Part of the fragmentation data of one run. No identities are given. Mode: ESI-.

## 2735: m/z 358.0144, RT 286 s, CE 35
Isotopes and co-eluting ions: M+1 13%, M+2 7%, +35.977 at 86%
strong (>30%): 282.0840 150.0417
medium (5-30%): 173.0996 133.0149 108.0198
weak (<5%): 168.7912 112.8960 62.9338 59.0134 58.9371

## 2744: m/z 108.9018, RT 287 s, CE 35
strong (>30%): 92.8986 62.6369 57.1077

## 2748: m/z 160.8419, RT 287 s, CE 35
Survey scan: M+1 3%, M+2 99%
strong (>30%): 160.8419
medium (5-30%): 96.0850 68.0690 59.0134

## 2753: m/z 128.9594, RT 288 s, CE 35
strong (>30%): 121.6193 109.6988 102.4912 89.5237 81.5527 77.0773 76.4113 73.0603 69.6501

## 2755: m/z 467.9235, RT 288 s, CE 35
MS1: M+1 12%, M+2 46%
strong (>30%): 282.0843 150.0420 110.8987 108.9016
medium (5-30%): 363.9749 358.0137 356.0161 324.8218 184.8315 59.0134

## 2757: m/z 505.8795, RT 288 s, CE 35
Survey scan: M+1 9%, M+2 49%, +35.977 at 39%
strong (>30%): 282.0843 150.0418
medium (5-30%): 410.3448 358.0164 356.0157 341.1624 320.7147 205.8413 110.8985 108.9013

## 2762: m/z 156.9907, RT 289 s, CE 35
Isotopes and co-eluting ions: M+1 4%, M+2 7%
strong (>30%): 59.0135

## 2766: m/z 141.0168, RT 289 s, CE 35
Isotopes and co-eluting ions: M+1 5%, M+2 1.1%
strong (>30%): 59.0135

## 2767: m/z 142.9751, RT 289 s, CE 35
strong (>30%): 59.0135

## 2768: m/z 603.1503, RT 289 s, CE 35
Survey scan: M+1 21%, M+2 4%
strong (>30%): 282.0840 150.0417
medium (5-30%): 320.0576 283.0877
weak (<5%): 284.0889

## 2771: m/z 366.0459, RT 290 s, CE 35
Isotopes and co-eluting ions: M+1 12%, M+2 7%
strong (>30%): 282.0842 150.0417
medium (5-30%): 133.0152

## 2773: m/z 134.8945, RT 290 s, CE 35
strong (>30%): 134.8941 99.9253
medium (5-30%): 107.0498 89.9880 59.0134

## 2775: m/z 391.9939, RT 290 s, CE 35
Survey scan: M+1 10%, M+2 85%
strong (>30%): 108.9016
medium (5-30%): 282.0839 150.0419
weak (<5%): 150.0060 149.9991 149.9851 59.0134

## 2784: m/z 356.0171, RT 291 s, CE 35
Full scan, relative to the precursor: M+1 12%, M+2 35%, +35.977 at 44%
strong (>30%): 282.0841 150.0417
medium (5-30%): 133.0151
weak (<5%): 108.0200

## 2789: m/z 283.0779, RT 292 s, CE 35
strong (>30%): 151.0451 150.0417 133.0152 61.9880
medium (5-30%): 151.0386 134.0185 126.0305 109.0233 108.0200
weak (<5%): 134.0122

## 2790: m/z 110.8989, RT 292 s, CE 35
strong (>30%): 89.9056 80.0142 70.8848

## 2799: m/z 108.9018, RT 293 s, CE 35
strong (>30%): 96.7916 92.5158 73.7139 61.0664

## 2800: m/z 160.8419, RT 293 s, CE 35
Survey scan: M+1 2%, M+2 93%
strong (>30%): 160.8418
medium (5-30%): 148.9791 138.1252 132.0138 59.0135

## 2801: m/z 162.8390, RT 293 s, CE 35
strong (>30%): 162.8387
medium (5-30%): 157.5959 132.2335 96.1754 92.9659 85.1862 55.2915

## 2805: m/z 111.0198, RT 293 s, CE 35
strong (>30%): 111.0195 63.9795 56.0306
medium (5-30%): 96.9194 86.9791

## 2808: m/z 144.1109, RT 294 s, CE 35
strong (>30%): 144.1107 119.1167 73.9928 60.0167 59.8899

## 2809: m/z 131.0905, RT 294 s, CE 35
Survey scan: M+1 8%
strong (>30%): 131.0902 128.0536 99.8959 91.1183 53.0844

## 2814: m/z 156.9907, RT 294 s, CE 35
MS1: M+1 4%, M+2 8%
strong (>30%): 59.0135

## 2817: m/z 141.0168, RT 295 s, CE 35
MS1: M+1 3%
strong (>30%): 59.0135

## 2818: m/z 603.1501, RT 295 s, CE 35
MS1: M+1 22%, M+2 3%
strong (>30%): 282.0840 150.0417
medium (5-30%): 320.0575 283.0875
weak (<5%): 284.0891

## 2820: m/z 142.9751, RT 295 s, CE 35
strong (>30%): 59.0135

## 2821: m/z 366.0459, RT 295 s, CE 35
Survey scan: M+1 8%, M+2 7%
strong (>30%): 282.0840 150.0417
medium (5-30%): 133.0152

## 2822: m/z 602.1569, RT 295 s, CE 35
strong (>30%): 283.0876 282.0840 150.0417
medium (5-30%): 320.0573 319.0633 318.0607 151.0451

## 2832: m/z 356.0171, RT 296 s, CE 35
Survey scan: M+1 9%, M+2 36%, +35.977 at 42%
strong (>30%): 282.0842 150.0417
medium (5-30%): 133.0152
weak (<5%): 135.0296

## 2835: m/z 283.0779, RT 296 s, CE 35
strong (>30%): 151.0451 150.0417 133.0152 61.9880
medium (5-30%): 151.0387 134.0185 126.0304 108.0200
weak (<5%): 134.0123 107.0360

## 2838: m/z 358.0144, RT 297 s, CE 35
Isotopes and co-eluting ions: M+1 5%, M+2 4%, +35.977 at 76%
strong (>30%): 282.0843 150.0417
medium (5-30%): 312.6614 268.9938 133.0151 108.0199
weak (<5%): 239.2100 162.0224 73.9917 59.0134

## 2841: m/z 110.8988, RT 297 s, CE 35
strong (>30%): 100.2005 91.4341 88.4645 71.5685 69.4729 59.0237 58.1147

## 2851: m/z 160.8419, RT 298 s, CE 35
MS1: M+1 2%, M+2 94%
strong (>30%): 160.8417
medium (5-30%): 152.5820 129.2363 119.0964 59.0135 57.4188 50.8053

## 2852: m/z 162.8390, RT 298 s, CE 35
strong (>30%): 162.8386
medium (5-30%): 133.7098 109.4977 106.1301 75.3587 66.5180 58.1641

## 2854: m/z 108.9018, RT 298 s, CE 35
strong (>30%): 82.9881 63.6627 58.4041 54.0503 53.4824 50.2615

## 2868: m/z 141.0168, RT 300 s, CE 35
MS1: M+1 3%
strong (>30%): 59.0135

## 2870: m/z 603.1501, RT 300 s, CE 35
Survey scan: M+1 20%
strong (>30%): 282.0841 245.0427 152.9954 150.0417
medium (5-30%): 320.0583 283.0872 246.0469 171.0061 94.9244
weak (<5%): 318.9737

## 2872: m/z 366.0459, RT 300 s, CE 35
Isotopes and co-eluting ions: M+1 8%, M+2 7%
strong (>30%): 282.0843 150.0418
medium (5-30%): 232.2072 194.1727 133.0151 127.1431 108.9015 108.0195

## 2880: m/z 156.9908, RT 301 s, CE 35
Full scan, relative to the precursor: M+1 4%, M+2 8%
strong (>30%): 59.0135

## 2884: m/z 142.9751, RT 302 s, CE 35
strong (>30%): 59.0135

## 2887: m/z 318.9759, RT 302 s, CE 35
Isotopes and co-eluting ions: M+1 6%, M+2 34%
strong (>30%): 245.0429 152.9954 78.9587
medium (5-30%): 282.0840 171.0060 150.0417
weak (<5%): 283.0867 151.0450 133.0152 96.9691

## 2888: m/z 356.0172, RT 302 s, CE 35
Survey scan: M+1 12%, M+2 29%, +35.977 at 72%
strong (>30%): 282.0846 150.0416 134.8938
medium (5-30%): 321.8367 299.3156 244.2066 229.9625 133.0151 114.0107 67.0751

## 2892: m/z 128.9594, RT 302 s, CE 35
strong (>30%): 120.3451 106.2028 95.3212 63.4759 55.8736

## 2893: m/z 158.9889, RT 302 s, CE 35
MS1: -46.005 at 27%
strong (>30%): 59.0135
weak (<5%): 116.9280 61.0177

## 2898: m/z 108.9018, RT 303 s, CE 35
strong (>30%): 104.1779 101.7116 91.9316 62.2843 61.4259

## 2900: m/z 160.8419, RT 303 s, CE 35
strong (>30%): 160.8416 59.0134
medium (5-30%): 87.0084 84.1083 82.9674

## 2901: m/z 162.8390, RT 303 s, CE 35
strong (>30%): 162.8386
medium (5-30%): 150.5963 107.4228 104.1550 94.3429 84.6494 81.6667 78.4595 61.9879 58.2828

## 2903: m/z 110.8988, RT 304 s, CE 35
strong (>30%): 103.1560 100.9520 97.7266 86.6673 86.2982 71.4407 68.4469 65.7193 63.6812 51.2423

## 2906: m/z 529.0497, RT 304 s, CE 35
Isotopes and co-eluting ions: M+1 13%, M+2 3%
strong (>30%): 245.0428 152.9954
medium (5-30%): 171.0059 78.9585
weak (<5%): 246.0466

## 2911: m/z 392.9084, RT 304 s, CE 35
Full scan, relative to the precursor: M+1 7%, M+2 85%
strong (>30%): 245.0427 152.9955
medium (5-30%): 171.0059 149.9894 110.8984 108.9016 78.9588
weak (<5%): 282.0837 271.1042 150.0098

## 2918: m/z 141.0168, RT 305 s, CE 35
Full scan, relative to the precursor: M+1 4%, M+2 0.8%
strong (>30%): 59.0135

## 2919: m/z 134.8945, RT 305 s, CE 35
strong (>30%): 134.8942 99.9256
medium (5-30%): 102.9996 59.0135

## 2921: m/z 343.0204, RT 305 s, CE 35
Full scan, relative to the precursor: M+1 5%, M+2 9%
strong (>30%): 283.2637 245.0428 171.0056 152.9954 78.9587
medium (5-30%): 323.2180 154.9609 138.9749 127.0162 108.9016

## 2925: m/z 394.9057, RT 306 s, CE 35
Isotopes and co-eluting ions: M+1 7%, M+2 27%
strong (>30%): 245.0427 152.9955
medium (5-30%): 294.6922 237.2877 171.0057 142.1133 110.8989 108.9016 88.9038 78.9585

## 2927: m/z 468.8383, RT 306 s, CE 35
strong (>30%): 245.0428
medium (5-30%): 346.1024 287.8174 171.0060 152.9955 110.8982 108.9017 94.9247 78.9584
weak (<5%): 406.1062

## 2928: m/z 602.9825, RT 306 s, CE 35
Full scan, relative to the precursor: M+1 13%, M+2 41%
strong (>30%): 245.0427
medium (5-30%): 318.9753 282.0842 242.9098 152.9952 150.0416 150.0099 149.9964 149.9902 92.9276

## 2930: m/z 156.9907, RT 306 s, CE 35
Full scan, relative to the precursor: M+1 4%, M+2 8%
strong (>30%): 59.0135

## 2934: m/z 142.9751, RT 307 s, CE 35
strong (>30%): 59.0135

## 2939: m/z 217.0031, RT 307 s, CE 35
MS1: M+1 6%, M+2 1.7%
strong (>30%): 59.0135
medium (5-30%): 174.9923
weak (<5%): 176.0706 115.9567

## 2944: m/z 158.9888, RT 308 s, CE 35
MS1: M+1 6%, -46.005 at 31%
strong (>30%): 59.0135
medium (5-30%): 61.0176

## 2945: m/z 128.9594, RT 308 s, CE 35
strong (>30%): 91.0668 77.1525 59.4445

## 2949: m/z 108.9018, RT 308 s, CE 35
strong (>30%): 96.7251 84.6300 82.8900 79.9461 79.1861 76.9117 72.7199 57.1061 52.3753

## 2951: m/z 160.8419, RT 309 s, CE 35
strong (>30%): 160.8418
medium (5-30%): 98.9239 93.1182 59.0134

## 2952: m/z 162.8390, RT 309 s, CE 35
strong (>30%): 162.8387
medium (5-30%): 98.0918 61.9879 61.0401

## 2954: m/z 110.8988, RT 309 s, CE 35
strong (>30%): 90.7186 81.8357 74.6391 62.2418

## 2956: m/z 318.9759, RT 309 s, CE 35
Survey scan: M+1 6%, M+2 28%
strong (>30%): 282.0840 245.0426 150.0418 94.9245
medium (5-30%): 283.0876 152.9956 151.0448 133.0150 92.9275 78.9588

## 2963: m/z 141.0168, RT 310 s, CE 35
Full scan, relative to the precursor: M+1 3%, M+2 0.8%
strong (>30%): 59.0135

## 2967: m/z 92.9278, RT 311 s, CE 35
strong (>30%): 76.3880 68.3776 65.0141 62.3891 61.8528 59.3754 59.0134 56.6988 52.3780 51.0876

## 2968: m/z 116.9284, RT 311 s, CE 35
strong (>30%): 116.9281 99.9254 73.0289 59.0133

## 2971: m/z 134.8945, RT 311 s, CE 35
strong (>30%): 134.8941 99.9253 59.0134
medium (5-30%): 66.0112

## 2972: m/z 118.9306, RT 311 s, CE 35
strong (>30%): 59.0135

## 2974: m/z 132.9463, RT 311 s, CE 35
strong (>30%): 59.0134
medium (5-30%): 98.0121 72.5087 59.8815 57.4221 56.0535 54.4183 52.6763

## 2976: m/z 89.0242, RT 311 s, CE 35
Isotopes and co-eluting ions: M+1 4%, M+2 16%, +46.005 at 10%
strong (>30%): 89.0238 69.0534 67.2144 62.3148
medium (5-30%): 56.6332 54.6166

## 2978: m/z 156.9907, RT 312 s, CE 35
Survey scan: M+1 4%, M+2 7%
strong (>30%): 59.0135

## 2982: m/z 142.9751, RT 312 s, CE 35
strong (>30%): 59.0135

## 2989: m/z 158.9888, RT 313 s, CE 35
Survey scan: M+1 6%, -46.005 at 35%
strong (>30%): 59.0135
medium (5-30%): 61.0176
weak (<5%): 60.0168

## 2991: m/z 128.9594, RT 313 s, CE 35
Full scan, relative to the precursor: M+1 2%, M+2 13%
strong (>30%): 113.0462 70.3271 62.2326 58.7663

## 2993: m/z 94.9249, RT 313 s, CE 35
strong (>30%): 88.4988 87.7948 76.9697 76.7699 69.0736 51.8740

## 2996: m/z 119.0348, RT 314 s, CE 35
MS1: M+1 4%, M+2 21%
strong (>30%): 59.0135

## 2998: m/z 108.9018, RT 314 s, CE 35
strong (>30%): 95.4372 91.0404 67.6589 55.5897 52.5290

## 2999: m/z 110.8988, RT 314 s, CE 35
strong (>30%): 108.3245 82.8399 82.8370 64.4413 63.5391 61.1970 57.6687 55.7029

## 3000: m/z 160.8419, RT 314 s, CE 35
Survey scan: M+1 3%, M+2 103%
strong (>30%): 160.8418 59.0134
medium (5-30%): 148.9336 105.0915 101.0599 68.9029

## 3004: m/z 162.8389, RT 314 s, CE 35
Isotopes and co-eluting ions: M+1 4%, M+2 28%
strong (>30%): 162.8387 61.9879
medium (5-30%): 54.9052 50.9523

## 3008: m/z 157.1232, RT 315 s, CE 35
strong (>30%): 59.0135

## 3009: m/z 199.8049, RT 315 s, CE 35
strong (>30%): 199.8045 164.8355 162.8387 61.9879
medium (5-30%): 160.0748 150.9362 131.0031 130.0129 71.0927 54.0102

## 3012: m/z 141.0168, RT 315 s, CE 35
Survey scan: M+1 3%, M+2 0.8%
strong (>30%): 59.0135

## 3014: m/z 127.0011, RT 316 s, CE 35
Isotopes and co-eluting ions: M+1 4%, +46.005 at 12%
strong (>30%): 59.0135
medium (5-30%): 100.0998 76.5505 73.6629 73.2100 69.8197 63.1813 56.8682 54.2752 52.7553

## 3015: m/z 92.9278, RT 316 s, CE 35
strong (>30%): 92.9275 87.8116 84.3484 76.0118 69.5553 68.7788 65.0140 58.3747 51.1996 51.1777

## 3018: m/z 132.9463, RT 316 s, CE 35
strong (>30%): 95.0572 75.9323 59.0135

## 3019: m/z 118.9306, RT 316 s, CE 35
strong (>30%): 59.0135

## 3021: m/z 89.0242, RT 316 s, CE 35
strong (>30%): 89.0241 73.9532 73.3733 68.8368 68.6555 63.8158 57.6867 53.7898 51.3624 50.7615

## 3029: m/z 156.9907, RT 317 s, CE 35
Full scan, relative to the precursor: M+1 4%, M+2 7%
strong (>30%): 59.0135

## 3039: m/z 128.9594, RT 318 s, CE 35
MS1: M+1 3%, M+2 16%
strong (>30%): 107.8474 87.1126 78.0363 71.9693

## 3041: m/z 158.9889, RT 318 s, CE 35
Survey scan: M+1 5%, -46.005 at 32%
strong (>30%): 59.0135
medium (5-30%): 61.0176

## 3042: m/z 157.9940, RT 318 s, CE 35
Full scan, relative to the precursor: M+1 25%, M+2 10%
strong (>30%): 59.0135
medium (5-30%): 60.0168

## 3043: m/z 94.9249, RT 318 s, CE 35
strong (>30%): 84.3468 76.9694 63.1719 56.2813 53.6188 50.6615

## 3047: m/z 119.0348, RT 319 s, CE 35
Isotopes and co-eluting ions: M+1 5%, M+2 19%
strong (>30%): 59.0135

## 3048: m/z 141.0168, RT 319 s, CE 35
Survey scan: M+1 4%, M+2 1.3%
strong (>30%): 59.0135

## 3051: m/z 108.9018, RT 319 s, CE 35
strong (>30%): 95.3653 93.1940 90.9629 70.4479 65.7020 59.4844 59.2347 56.7691 56.0679

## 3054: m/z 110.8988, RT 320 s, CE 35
strong (>30%): 100.3448 92.9225 83.4018 72.6496 60.5625

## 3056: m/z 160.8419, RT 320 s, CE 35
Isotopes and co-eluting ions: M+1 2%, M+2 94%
strong (>30%): 160.8419 59.0134
medium (5-30%): 101.1334 88.9519

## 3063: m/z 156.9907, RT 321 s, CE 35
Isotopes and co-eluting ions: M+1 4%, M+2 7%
strong (>30%): 59.0135

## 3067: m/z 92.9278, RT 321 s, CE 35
strong (>30%): 65.0140 59.0135 55.6775 55.2110 53.7203

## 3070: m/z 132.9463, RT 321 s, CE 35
strong (>30%): 118.1568 59.0134
medium (5-30%): 119.8825 104.7937 73.3429 52.7623

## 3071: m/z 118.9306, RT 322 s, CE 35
strong (>30%): 59.0136

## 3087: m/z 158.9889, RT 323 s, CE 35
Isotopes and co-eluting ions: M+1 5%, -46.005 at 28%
strong (>30%): 59.0135
medium (5-30%): 61.0176

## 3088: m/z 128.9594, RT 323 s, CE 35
strong (>30%): 111.8908 103.0206 65.0025 59.0134

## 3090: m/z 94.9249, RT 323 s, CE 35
strong (>30%): 92.0718 84.4100 74.0198 69.5994 63.4492 53.6505

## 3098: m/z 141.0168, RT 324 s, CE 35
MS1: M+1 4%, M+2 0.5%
strong (>30%): 59.0135

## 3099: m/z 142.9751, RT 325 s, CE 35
strong (>30%): 59.0135

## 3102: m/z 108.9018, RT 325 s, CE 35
strong (>30%): 95.1681 84.9751 84.3214 84.3184 65.2999 56.1179 53.7938 51.5084

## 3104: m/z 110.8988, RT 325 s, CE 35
strong (>30%): 92.9367 58.9201 53.9661

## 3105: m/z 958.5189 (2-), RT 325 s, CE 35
strong (>30%): 78.9587
medium (5-30%): 958.5179 925.6262 603.2634 442.1938 158.9249 157.9171 128.0347 96.9693 88.0399

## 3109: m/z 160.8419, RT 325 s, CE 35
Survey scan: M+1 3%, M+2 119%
strong (>30%): 160.8416 129.8843 100.0371 88.9905 59.0134
medium (5-30%): 111.9289 101.9556

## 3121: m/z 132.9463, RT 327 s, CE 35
strong (>30%): 95.6914 84.1214 59.0134 54.1610
medium (5-30%): 131.1357 66.4851 51.8417

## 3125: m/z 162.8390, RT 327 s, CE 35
strong (>30%): 162.8387 146.4572 142.6290 93.7960 91.3407 90.8022 88.1363 70.3300 69.2374 53.2103

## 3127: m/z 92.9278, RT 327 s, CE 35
strong (>30%): 84.1848 60.4969 59.0134 57.1510

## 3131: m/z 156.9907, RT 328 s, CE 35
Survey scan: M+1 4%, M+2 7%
strong (>30%): 59.0135

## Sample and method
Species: Vibrio cholerae
Mass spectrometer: Thermo Fusion Orbitrap
Sample: method: hilic neg; strain: N16961 background; material: bacterial cells
Data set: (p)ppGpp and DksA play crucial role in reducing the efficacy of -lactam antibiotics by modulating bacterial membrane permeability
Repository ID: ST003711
